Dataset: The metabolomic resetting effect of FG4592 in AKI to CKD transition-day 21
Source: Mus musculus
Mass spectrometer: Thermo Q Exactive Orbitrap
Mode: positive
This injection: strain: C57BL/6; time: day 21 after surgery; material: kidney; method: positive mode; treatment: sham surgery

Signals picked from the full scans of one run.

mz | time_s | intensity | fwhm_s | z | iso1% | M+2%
160.1 | 329 | 2.9e5 | 29 | - | - | -
168.1 | 329 | 2.5e5 | 7 | - | - | -
125.1 | 329 | 2.4e5 | 29 | - | - | -
132.1 | 331 | 4.3e6 | 9 | 1 | 7 | -
102.1 | 331 | 1.6e6 | 9 | - | - | -
237.2 | 331 | 3.8e5 | 9 | - | - | -
180.1 | 331 | 2.4e5 | 20 | - | - | -
205.1 | 332 | 2.2e6 | 8 | - | - | -
285.1 | 332 | 2.1e6 | 8 | - | - | -
298.1 | 332 | 1.5e6 | 6 | 1 | 11 | -
144.1 | 332 | 1.4e6 | 9 | - | - | -
166.1 | 332 | 8.3e5 | 6 | - | - | -
166.1 | 332 | 5.5e5 | 20 | - | - | -
138.1 | 332 | 4.8e5 | 6 | - | - | -
158.1 | 332 | 4.7e5 | 29 | - | - | -
208.1 | 332 | 3.0e5 | 11 | - | - | -
139.1 | 332 | 2.9e5 | 24 | - | - | -
152.1 | 332 | 2.4e5 | 8 | - | - | -
287.2 | 334 | 2.9e6 | 5 | - | - | -
190.1 | 334 | 1.3e6 | 8 | 1 | 21 | -
153.0 | 334 | 1.1e6 | 21 | - | - | -
224.2 | 334 | 1.1e6 | 6 | - | - | -
330.1 | 334 | 6.8e5 | 5 | - | - | -
114.1 | 334 | 6.1e5 | 24 | - | - | -
282.1 | 334 | 3.5e5 | 15 | - | - | -
212.1 | 334 | 3.0e5 | 11 | - | - | -
120.1 | 334 | 2.4e5 | 23 | - | - | -
217.2 | 335 | 1.6e6 | 15 | - | - | -
146.1 | 335 | 8.8e5 | 9 | - | - | -
224.1 | 335 | 8.2e5 | 23 | - | - | -
177.1 | 335 | 5.7e5 | 8 | - | - | -
138.1 | 335 | 4.8e5 | 9 | - | - | -
99.1 | 335 | 3.1e5 | 24 | - | - | -
212.1 | 335 | 3.0e5 | 5 | - | - | -
152.1 | 335 | 3.0e5 | 30 | - | - | -
245.2 | 335 | 2.5e5 | 12 | - | - | -
236.1 | 335 | 2.3e5 | 18 | - | - | -
507.1 | 335 | 2.3e5 | 6 | - | - | -
171.1 | 337 | 2.1e6 | 9 | - | - | -
199.2 | 337 | 9.2e5 | 23 | - | - | -
